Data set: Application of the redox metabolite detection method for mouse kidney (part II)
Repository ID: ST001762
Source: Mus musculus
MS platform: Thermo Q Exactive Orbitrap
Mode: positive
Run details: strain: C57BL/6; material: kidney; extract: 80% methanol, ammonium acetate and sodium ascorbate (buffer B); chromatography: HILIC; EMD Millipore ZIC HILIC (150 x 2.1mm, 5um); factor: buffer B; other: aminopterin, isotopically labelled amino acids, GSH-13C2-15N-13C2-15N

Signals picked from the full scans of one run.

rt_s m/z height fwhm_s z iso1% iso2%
393 198.087 1.7e5 21 - - -
393 466.203 1.5e5 21 - - -
393 286.996 1.5e5 18 - - -
393 159.076 1.4e5 19 - - -
393 343.161 1.1e5 16 - - -
393 392.287 1.1e5 86 - - -
393 365.193 1.0e5 16 - - -
393 334.974 9.6e4 18 - - -
393 310.071 9.3e4 13 - - -
393 340.148 9.3e4 18 - - -
393 178.086 9.1e4 18 - - -
393 111.055 8.6e4 30 - - -
393 121.966 8.3e4 77 - - -
393 839.165 6.6e4 16 - - -
395 191.103 9.9e5 25 1 11 -
395 508.276 7.8e5 19 1 24 -
395 295.129 7.4e5 30 - - -
395 487.179 3.5e5 15 1 37 -
395 186.112 2.1e5 19 - - -
395 245.082 2.1e5 25 - - -
395 342.213 1.7e5 22 - - -
395 517.429 1.6e5 88 - - -
395 406.182 1.4e5 43 - - -
395 572.488 1.3e5 56 - - -
395 228.134 1.3e5 24 - - -
395 269.113 1.1e5 27 - - -
395 175.108 7.9e4 12 - - -
395 143.082 7.0e4 37 - - -
395 291.010 6.9e4 9 - - -
396 465.169 1.3e5 16 - - -
396 481.153 9.7e4 21 - - -
396 245.186 9.5e4 19 - - -
396 214.191 8.9e4 43 - - -
396 238.180 7.8e4 34 - - -
396 184.108 6.9e4 37 - - -
396 139.052 6.9e4 6 - - -
396 313.175 6.8e4 59 - - -
398 318.166 5.4e5 16 1 15 -
398 275.160 4.4e5 19 1 13 -
398 322.187 2.1e5 24 - - -
398 144.065 1.9e5 39 - - -
398 297.144 1.4e5 28 - - -
398 328.011 1.2e5 91 - - -
398 173.092 9.6e4 33 - - -
398 187.071 7.6e4 18 - - -
398 116.053 7.5e4 37 - - -
398 340.186 7.2e4 21 - - -
399 266.074 8.0e5 18 - - -
399 260.053 5.9e5 27 - - -
399 166.086 4.7e5 19 - - -
399 284.196 4.5e5 107 - - -
399 187.108 4.1e5 24 - - -
399 213.084 1.4e5 22 - - -
399 476.198 9.5e4 19 - - -
399 325.160 9.4e4 16 - - -
399 487.163 8.8e4 13 - - -
399 187.079 8.8e4 37 - - -
399 236.149 8.3e4 30 - - -
399 385.256 7.1e4 22 - - -
401 245.161 2.7e5 19 - - -
401 256.129 2.6e5 16 - - -
401 274.128 2.0e5 18 - - -
401 319.186 1.9e5 19 - - -
401 308.124 1.6e5 19 - - -
401 162.112 1.3e5 28 - - -
401 404.152 1.1e5 21 - - -
401 352.124 8.8e4 18 - - -
402 229.154 3.7e5 24 - - -
402 171.138 1.7e5 89 - - -
402 217.068 1.3e5 33 - - -
402 296.132 1.1e5 30 - - -
402 425.214 9.7e4 19 - - -
402 165.091 8.6e4 40 - - -
402 291.031 6.8e4 9 - - -
402 262.069 6.5e4 13 - - -
404 267.058 6.5e5 18 1 11 -
404 224.113 5.6e5 45 - - -
404 246.094 2.8e5 19 - - -
404 245.077 2.5e5 19 - - -
404 190.013 2.1e5 18 - - -
404 182.048 2.0e5 19 - - -
404 283.032 1.3e5 21 - - -
404 306.118 7.6e4 18 - - -
404 180.102 6.7e4 24 - - -
405 198.099 1.8e5 21 - - -
405 367.144 1.2e5 22 - - -
405 358.186 1.0e5 16 - - -
405 301.175 9.1e4 21 - - -
405 264.180 7.3e4 22 - - -
407 292.175 1.5e5 30 - - -
407 218.986 9.1e4 16 - - -
408 301.150 1.0e6 19 1 8 -
408 153.041 7.6e5 21 - - -
408 175.023 6.5e5 21 - - -
408 194.048 6.0e5 30 - - -
408 234.077 5.6e5 24 - - -
408 174.039 3.7e5 19 - - -
408 391.284 3.7e5 105 - - -
408 187.058 3.5e5 18 - - -
408 197.005 2.9e5 21 - - -
408 220.118 2.0e5 19 - - -
408 190.997 1.5e5 22 - - -
408 631.123 1.2e5 12 - - -
408 251.069 1.1e5 21 - - -
408 319.223 9.2e4 18 - - -
408 357.213 9.2e4 21 - - -
408 294.181 8.8e4 27 - - -
408 212.978 7.7e4 13 - - -
408 265.138 7.0e4 27 - - -
410 276.195 9.4e5 148 - - -
410 204.134 8.2e5 19 1 11 -
410 351.007 1.7e5 13 - - -
410 352.142 1.0e5 21 - - -
410 382.171 8.3e4 21 - - -
410 154.050 7.3e4 15 - - -
410 209.059 6.9e4 31 - - -
410 150.077 6.6e4 13 - - -
411 339.264 3.5e5 110 - - -
411 126.055 1.5e5 36 - - -
413 188.128 1.1e6 19 1 11 -
413 200.164 1.8e5 89 - - -
413 464.373 1.6e5 91 - - -
413 251.185 1.4e5 91 - - -
413 199.096 8.1e4 15 - - -
413 220.129 6.4e4 15 - - -
414 160.097 8.6e5 21 1 8 -
414 176.992 6.3e5 21 - - -
414 198.974 5.0e5 19 - - -
414 244.111 3.1e5 21 - - -
414 488.395 2.8e5 96 - - -
414 195.123 2.2e5 96 - - -
414 197.053 1.3e5 19 - - -
414 234.133 1.3e5 21 - - -
414 200.122 1.0e5 19 - - -
414 222.145 9.6e4 16 - - -
414 374.959 8.9e4 13 - - -
414 286.105 8.7e4 21 - - -
414 144.138 8.4e4 79 - - -
414 167.107 6.6e4 76 - - -
416 72.081 1.1e6 7 - - -
416 257.074 3.8e5 21 - - -
416 158.045 2.9e5 19 - - -
416 273.048 2.5e5 18 - - -
416 304.102 2.3e5 18 - - -
416 280.150 2.2e5 22 - - -
416 170.104 2.1e5 13 - - -
416 352.977 1.1e5 12 - - -
416 98.984 1.1e5 30 - - -
416 153.091 9.1e4 48 - - -
416 217.107 8.7e4 21 - - -
416 181.086 7.6e4 15 - - -
416 135.080 7.5e4 56 - - -
416 178.090 7.3e4 16 - - -
416 244.118 7.0e4 48 - - -
416 243.170 7.0e4 18 - - -
417 175.071 6.8e5 18 - - -
417 172.037 4.6e5 19 - - -
417 217.118 2.9e5 42 - - -
417 302.160 2.6e5 27 - - -
417 200.068 2.3e5 18 - - -
417 81.045 1.5e5 21 - - -
417 189.123 9.5e4 40 - - -
417 235.092 8.4e4 18 - - -
417 188.103 7.7e4 19 - - -
419 167.076 2.1e5 24 - - -
419 230.139 1.7e5 33 - - -
419 214.948 1.1e5 21 - - -
419 262.091 8.5e4 22 - - -
419 268.042 8.3e4 22 - - -
419 229.199 7.4e4 45 - - -
420 170.101 4.9e5 16 - - -
420 272.089 1.7e5 16 - - -
420 109.076 1.6e5 21 - - -
420 170.107 1.1e5 25 - - -
420 251.000 9.2e4 54 - - -
420 173.055 8.1e4 34 - - -
420 398.095 7.2e4 19 - - -
422 192.074 1.1e6 19 1 8 -
422 188.054 2.7e5 22 - - -
422 208.048 1.9e5 16 - - -
422 129.102 1.3e5 16 - - -
422 198.124 1.0e5 21 - - -
422 196.001 9.9e4 21 - - -
422 489.398 9.8e4 83 - - -
422 84.081 8.9e4 21 - - -
422 198.112 8.1e4 74 - - -
422 191.111 7.6e4 64 - - -
422 344.228 7.5e4 25 - - -
422 115.095 7.3e4 15 - - -
422 82.052 7.1e4 9 - - -
422 278.123 7.0e4 10 - - -
422 208.191 6.5e4 76 - - -
423 177.087 1.0e6 19 - - -
423 125.071 3.0e5 96 - - -
423 168.066 2.2e5 30 - - -
423 318.154 1.5e5 22 - - -
423 403.232 1.2e5 86 - - -
423 223.049 1.2e5 24 - - -
423 196.097 1.1e5 18 - - -
423 793.593 1.0e5 67 - - -
